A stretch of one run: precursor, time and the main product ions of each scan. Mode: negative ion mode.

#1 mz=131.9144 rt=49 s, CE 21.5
[99.9243, 32];[100.9318, 9];[115.9193, 100]

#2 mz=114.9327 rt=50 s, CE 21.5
[68.9941, 12];[70.9075, 5];[70.9116, 8];[71.0123, 3];
[97.9299, 10];[99.9243, 55];[114.9327, 100]

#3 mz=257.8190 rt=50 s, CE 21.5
[69.9702, 100];[93.9185, 10];[154.0244, 16];[171.8851, 10];
[182.0550, 10];[214.0823, 39]

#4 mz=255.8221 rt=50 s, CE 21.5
[70.9109, 100]

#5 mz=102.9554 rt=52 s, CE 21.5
[57.0331, 57];[59.0485, 16];[74.9604, 85];[102.9554, 100]

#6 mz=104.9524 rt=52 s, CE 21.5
[71.1319, 61];[71.1366, 28];[71.1397, 23];[76.9574, 63];
[104.9525, 100]

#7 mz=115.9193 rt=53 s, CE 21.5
[73.0280, 1];[99.9243, 9];[115.9193, 100]

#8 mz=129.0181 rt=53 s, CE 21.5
[57.0331, 90];[67.0174, 100];[85.0280, 56];[92.0700, 14];
[129.0181, 48]

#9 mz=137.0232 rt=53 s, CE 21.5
[93.0331, 5];[93.0444, 1];[137.0231, 100]

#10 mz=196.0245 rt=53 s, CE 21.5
[112.9842, 11];[181.0007, 49];[196.0243, 100]

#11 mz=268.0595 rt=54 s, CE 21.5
[61.9868, 29];[92.9264, 9];[94.9234, 9];[112.0027, 24];
[124.0027, 8];[152.8823, 9];[172.0242, 35];[172.0603, 31];
[232.0821, 64];[268.0592, 100]

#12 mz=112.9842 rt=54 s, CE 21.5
[68.9942, 100];[70.9908, 7];[84.9893, 7];[112.9843, 11]

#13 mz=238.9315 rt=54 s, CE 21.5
[102.9553, 100];[112.9842, 10];[151.1117, 4];[167.1067, 4];
[195.1380, 9]

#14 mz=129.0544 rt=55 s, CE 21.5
[56.9189, 13];[57.0330, 98];[61.9870, 27];[67.0174, 100];
[75.9747, 13];[85.0279, 49];[101.0592, 14];[129.0543, 97]

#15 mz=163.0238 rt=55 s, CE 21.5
[69.9130, 26];[93.0329, 7];[94.9235, 100];[94.9793, 4];
[116.9269, 5];[118.9910, 18];[119.0489, 62]

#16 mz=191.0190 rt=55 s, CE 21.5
[57.0330, 18];[85.0279, 17];[99.0073, 12];[102.9473, 7];
[129.0180, 100];[146.9374, 4];[191.0190, 9]

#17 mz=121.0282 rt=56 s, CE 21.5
[61.9865, 1];[71.0518, 1];[121.0281, 100]

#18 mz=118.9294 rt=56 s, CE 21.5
[56.9660, 91];[75.9112, 81];[100.8599, 100]

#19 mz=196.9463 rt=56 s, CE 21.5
[112.9842, 100];[129.0542, 5];[153.0910, 7];[182.0043, 10]

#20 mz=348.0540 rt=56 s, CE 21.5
[112.9843, 34];[113.9877, 6];[134.0458, 8];[312.1241, 100]

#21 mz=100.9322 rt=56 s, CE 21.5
[99.9243, 33];[100.9031, 2];[100.9245, 36];[100.9321, 100]

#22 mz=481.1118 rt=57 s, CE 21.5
[64.0276, 10];[226.2387, 11];[303.1822, 27];[435.2226, 100];
[473.0632, 16];[481.1078, 52]

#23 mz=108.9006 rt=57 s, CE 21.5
[61.6370, 20];[70.5659, 100];[72.1865, 16];[80.9730, 22];
[108.9004, 85]

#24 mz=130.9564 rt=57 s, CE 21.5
[57.0330, 30];[59.0121, 14];[59.0483, 14];[85.0643, 58];
[87.0436, 66];[99.9241, 33];[100.9321, 31];[113.0231, 13];
[113.9248, 45];[115.9191, 100]

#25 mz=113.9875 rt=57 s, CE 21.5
[68.9942, 98];[69.9975, 100];[70.0114, 97];[97.9298, 21];
[113.9875, 12]

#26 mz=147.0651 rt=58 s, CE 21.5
[51.9750, 3];[59.0121, 3];[71.0487, 16];[87.0075, 3];
[89.0228, 8];[99.0434, 4];[100.9243, 3];[117.9177, 6];
[147.0652, 100]

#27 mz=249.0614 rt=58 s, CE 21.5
[72.9915, 4];[112.9842, 100];[115.0024, 6];[117.0544, 10];
[161.0446, 15];[171.1020, 6]

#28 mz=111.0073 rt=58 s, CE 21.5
[55.0173, 10];[83.0124, 100];[111.0073, 60]

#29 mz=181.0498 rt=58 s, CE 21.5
[112.9842, 100];[149.0233, 47];[181.0497, 7]

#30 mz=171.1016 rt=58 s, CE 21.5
[83.0123, 4];[84.0076, 3];[102.9553, 10];[112.0026, 6];
[126.0184, 2];[127.0751, 20];[127.1113, 3];[142.0133, 5];
[154.0135, 1];[171.1017, 100]

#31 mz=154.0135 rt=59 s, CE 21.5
[55.0173, 4];[82.0283, 4];[83.0122, 14];[94.9231, 3];
[111.0433, 3];[111.0801, 6];[126.0183, 6];[139.0386, 4];
[151.9972, 6];[154.0134, 100]

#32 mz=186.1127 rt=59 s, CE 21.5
[102.9554, 7];[125.0958, 100];[129.0546, 13];[142.0943, 12];
[143.1065, 9];[169.0860, 18];[186.1122, 62]

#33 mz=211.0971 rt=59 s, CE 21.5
[167.1068, 100];[211.0970, 46]

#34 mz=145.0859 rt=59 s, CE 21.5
[59.0122, 3];[83.0488, 4];[99.0801, 62];[99.9242, 6];
[100.9322, 27];[101.0592, 10];[115.9193, 58];[116.9194, 7];
[127.0751, 3];[145.0858, 100]

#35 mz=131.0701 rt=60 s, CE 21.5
[59.0122, 4];[85.0643, 36];[87.0436, 9];[99.9242, 10];
[100.9321, 5];[101.0594, 3];[103.0749, 2];[113.9250, 6];
[115.9192, 13];[131.0700, 100]

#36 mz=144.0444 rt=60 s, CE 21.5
[59.0123, 1];[83.0489, 1];[99.0800, 11];[100.9322, 9];
[101.0593, 1];[115.9193, 23];[116.9274, 1];[144.0443, 100]

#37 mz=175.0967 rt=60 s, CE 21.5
[59.0124, 6];[72.9916, 9];[75.0072, 14];[113.0595, 3];
[115.0024, 3];[129.0907, 4];[137.0235, 5];[146.9600, 69];
[175.0969, 100]

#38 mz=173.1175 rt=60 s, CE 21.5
[57.0331, 46];[59.0123, 29];[71.0123, 25];[99.0073, 32];
[112.9866, 59];[127.1116, 11];[129.0908, 12];[142.9973, 68];
[155.0702, 13];[173.1172, 100]

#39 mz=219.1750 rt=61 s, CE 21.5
[57.0331, 1];[73.0279, 1];[85.0280, 2];[99.0073, 4];
[111.0075, 2];[112.9867, 3];[129.0181, 5];[142.9977, 1];
[173.0083, 3];[219.1750, 100]

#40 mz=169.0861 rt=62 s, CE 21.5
[71.0486, 6];[125.0958, 100];[169.0860, 45]

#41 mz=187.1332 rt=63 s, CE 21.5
[59.0123, 5];[69.9002, 6];[125.0958, 54];[129.0543, 8];
[129.0908, 3];[141.1272, 3];[143.1065, 11];[169.0859, 15];
[169.1217, 3];[187.1329, 100]

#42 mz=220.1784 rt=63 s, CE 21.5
[69.0331, 18];[71.0487, 38];[77.0384, 2];[107.0489, 2];
[121.0280, 22];[134.0360, 23];[147.0074, 5];[149.0960, 20];
[177.0911, 31];[220.1786, 100]

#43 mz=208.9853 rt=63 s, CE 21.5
[124.0154, 7];[137.0225, 14];[142.9970, 16];[149.0232, 100];
[152.0836, 10];[163.0200, 11];[165.0910, 18];[165.1270, 9];
[173.0079, 18];[208.9858, 14]

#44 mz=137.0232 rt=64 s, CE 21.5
[93.0331, 2];[108.0202, 1];[137.0231, 100]

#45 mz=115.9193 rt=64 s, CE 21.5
[70.3784, 2];[99.9243, 11];[115.9193, 100]

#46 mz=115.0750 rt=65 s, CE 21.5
[68.9942, 39];[71.0487, 8];[97.9296, 8];[99.0438, 8];
[99.9242, 100];[103.9238, 5];[115.0751, 66]

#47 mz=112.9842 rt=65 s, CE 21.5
[68.9942, 100];[112.9842, 11]

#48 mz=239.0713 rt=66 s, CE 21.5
[93.0330, 24];[101.0591, 3];[154.0626, 7];[167.1431, 3];
[195.1383, 60];[223.0289, 3];[239.0710, 100]

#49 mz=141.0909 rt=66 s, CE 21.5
[63.9064, 1];[69.0330, 1];[70.9246, 7];[99.0800, 6];
[141.0909, 100]

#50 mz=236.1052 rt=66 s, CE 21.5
[192.1159, 2];[218.0944, 1];[221.1498, 5];[236.1052, 100]

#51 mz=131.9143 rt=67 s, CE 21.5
[71.1317, 4];[71.1373, 9];[71.1408, 8];[99.9243, 41];
[100.9321, 8];[115.9193, 100]

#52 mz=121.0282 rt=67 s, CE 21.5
[73.9825, 1];[113.0372, 1];[121.0281, 100]

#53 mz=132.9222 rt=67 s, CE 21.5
[100.9322, 7];[115.9193, 100];[116.9195, 5];[132.9221, 22]

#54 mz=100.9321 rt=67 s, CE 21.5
[59.9669, 1];[68.9497, 9];[68.9539, 28];[100.9321, 100]

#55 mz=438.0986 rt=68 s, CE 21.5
[70.0045, 18];[99.9242, 21];[100.9321, 25];[115.9193, 46];
[116.9271, 23];[144.9223, 77];[171.9461, 8];[320.0720, 5];
[358.0871, 17];[393.1014, 100]

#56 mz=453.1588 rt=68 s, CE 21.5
[100.9322, 15];[112.9840, 6];[115.9193, 29];[158.9744, 100]

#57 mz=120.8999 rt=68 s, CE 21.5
[69.8939, 100];[82.8275, 10];[120.8999, 12]

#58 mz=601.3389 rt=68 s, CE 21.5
[219.1749, 100];[220.1465, 6];[235.1700, 60];[293.1762, 9]

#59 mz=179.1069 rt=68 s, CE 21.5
[115.9193, 1];[179.1068, 100]

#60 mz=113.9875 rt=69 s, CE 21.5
[68.9942, 100];[69.9976, 89];[84.0771, 7];[97.9300, 12];
[113.9875, 11]

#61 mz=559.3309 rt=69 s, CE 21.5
[265.1477, 100]

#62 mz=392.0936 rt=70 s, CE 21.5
[68.9699, 66];[68.9742, 100];[99.9243, 83];[115.9194, 13];
[116.9275, 34];[127.9560, 19];[171.9458, 27];[230.7385, 6];
[320.0712, 19];[392.0961, 23]

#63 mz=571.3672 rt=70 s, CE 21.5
[191.0551, 9];[265.1479, 5];[277.1841, 100];[379.1913, 6]

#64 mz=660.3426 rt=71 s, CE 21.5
[265.1478, 100]

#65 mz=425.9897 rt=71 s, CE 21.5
[112.9841, 11];[346.0324, 100];[425.9917, 5]

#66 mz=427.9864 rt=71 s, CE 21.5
[69.0676, 57];[134.8931, 14];[162.8375, 4];[320.0745, 4];
[346.0319, 5];[348.0298, 100];[393.1013, 63]

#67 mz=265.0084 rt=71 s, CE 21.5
[96.9584, 100]

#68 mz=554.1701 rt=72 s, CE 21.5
[100.9321, 12];[115.9193, 26];[158.9744, 100]

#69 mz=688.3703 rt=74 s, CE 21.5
[221.1541, 11];[236.1051, 23];[292.2024, 5];[293.1753, 75];
[334.1661, 100];[394.1866, 35]

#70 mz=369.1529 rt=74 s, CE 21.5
[68.9943, 6];[112.9842, 100]

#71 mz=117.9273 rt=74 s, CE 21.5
[99.9243, 38];[100.9245, 7];[101.9231, 3];[117.9273, 100]

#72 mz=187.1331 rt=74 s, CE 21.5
[59.0122, 6];[99.9243, 6];[113.9248, 7];[125.0957, 28];
[126.0994, 3];[141.1275, 13];[141.8668, 6];[158.8917, 3];
[169.0860, 4];[187.1329, 100]

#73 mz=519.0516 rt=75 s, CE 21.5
[296.8899, 60];[409.0734, 2];[483.0759, 15];[519.0518, 100]

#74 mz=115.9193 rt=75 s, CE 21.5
[99.9243, 10];[115.9193, 100]

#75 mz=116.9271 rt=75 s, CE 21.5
[73.0277, 1];[99.9243, 8];[100.9243, 1];[116.9271, 100]

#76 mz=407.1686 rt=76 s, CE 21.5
[68.9942, 6];[112.9842, 100]

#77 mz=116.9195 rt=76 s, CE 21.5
[73.0279, 9];[99.9243, 65];[100.9246, 10];[116.9195, 100]

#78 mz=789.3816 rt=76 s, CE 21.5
[334.1661, 100];[394.1872, 43]

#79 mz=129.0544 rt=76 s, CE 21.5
[85.0280, 76];[101.0227, 49];[129.0541, 100]

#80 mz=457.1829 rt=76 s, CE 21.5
[61.9868, 100]

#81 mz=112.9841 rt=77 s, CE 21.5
[68.9942, 100];[112.9842, 10]

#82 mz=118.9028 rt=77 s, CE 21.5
[69.0116, 26];[70.9921, 49];[70.9963, 100];[100.9245, 41]

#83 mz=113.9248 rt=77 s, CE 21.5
[68.9942, 72];[69.9975, 66];[97.9296, 10];[113.9248, 100]

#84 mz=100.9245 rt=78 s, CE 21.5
[55.2541, 1];[70.8359, 8];[77.1271, 1];[77.8624, 1];
[96.3251, 1];[100.9244, 100]

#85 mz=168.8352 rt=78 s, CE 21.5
[71.0485, 5];[97.0643, 4];[125.0592, 3];[125.0958, 63];
[132.8665, 3];[134.8643, 5];[134.8933, 8];[141.0901, 5];
[168.8352, 100]

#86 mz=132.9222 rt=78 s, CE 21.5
[100.9321, 6];[115.9193, 100];[132.9221, 21]

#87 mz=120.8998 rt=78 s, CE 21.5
[51.8542, 27];[61.7286, 27];[68.7341, 27];[71.1303, 100];
[73.0954, 26];[118.7793, 26]

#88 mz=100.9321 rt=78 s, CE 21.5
[70.0052, 12];[91.1031, 1];[100.9321, 100]

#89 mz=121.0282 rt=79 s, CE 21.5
[69.9649, 15];[93.0775, 1];[121.0281, 100]

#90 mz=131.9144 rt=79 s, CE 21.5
[99.9243, 28];[100.9323, 6];[115.9193, 100]

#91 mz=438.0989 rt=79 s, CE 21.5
[71.0292, 53];[99.9244, 45];[100.9322, 27];[115.9192, 47];
[116.9271, 22];[144.9222, 79];[252.0662, 9];[358.0883, 12];
[393.1003, 100];[396.8442, 9]

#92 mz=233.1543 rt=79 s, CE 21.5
[83.0483, 2];[129.0180, 3];[233.1543, 100]

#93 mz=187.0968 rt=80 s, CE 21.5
[59.0123, 5];[98.9374, 6];[99.9242, 15];[113.9248, 14];
[125.0958, 37];[141.1270, 10];[142.9272, 5];[150.0270, 4];
[159.8924, 5];[187.0969, 100]

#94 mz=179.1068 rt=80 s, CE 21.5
[179.0739, 1];[179.1068, 100];[179.1852, 1]

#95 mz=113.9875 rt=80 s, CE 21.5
[68.9942, 100];[69.9976, 87];[97.9298, 14];[113.9877, 23]

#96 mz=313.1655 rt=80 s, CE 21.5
[52.9988, 10];[75.0073, 23];[91.0205, 18];[163.8395, 31];
[267.1607, 33];[267.1983, 16];[278.7397, 10];[284.7442, 12];
[295.2243, 14];[313.1675, 100]

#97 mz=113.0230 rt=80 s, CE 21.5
[68.9942, 100]

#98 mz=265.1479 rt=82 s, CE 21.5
[96.9584, 1];[265.1478, 100]

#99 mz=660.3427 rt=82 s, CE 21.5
[265.1478, 100]

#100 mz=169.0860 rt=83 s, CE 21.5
[78.0582, 6];[125.0959, 100];[134.8934, 13];[169.0864, 36]

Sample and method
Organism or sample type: Solanum lycopersicum
Acquired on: Thermo Q Exactive Plus Orbitrap
Sample: treatment: hypoxia (48 h waterlogging); method: C30 reversed phase, negative mode; strain: Moneymaker; extract: isopropanol/chloroform/methanol lipid extraction; material: roots; chromatography: Reversed phase; Thermo Accucore C30 (150 x 2.1mm,2.6um)
Data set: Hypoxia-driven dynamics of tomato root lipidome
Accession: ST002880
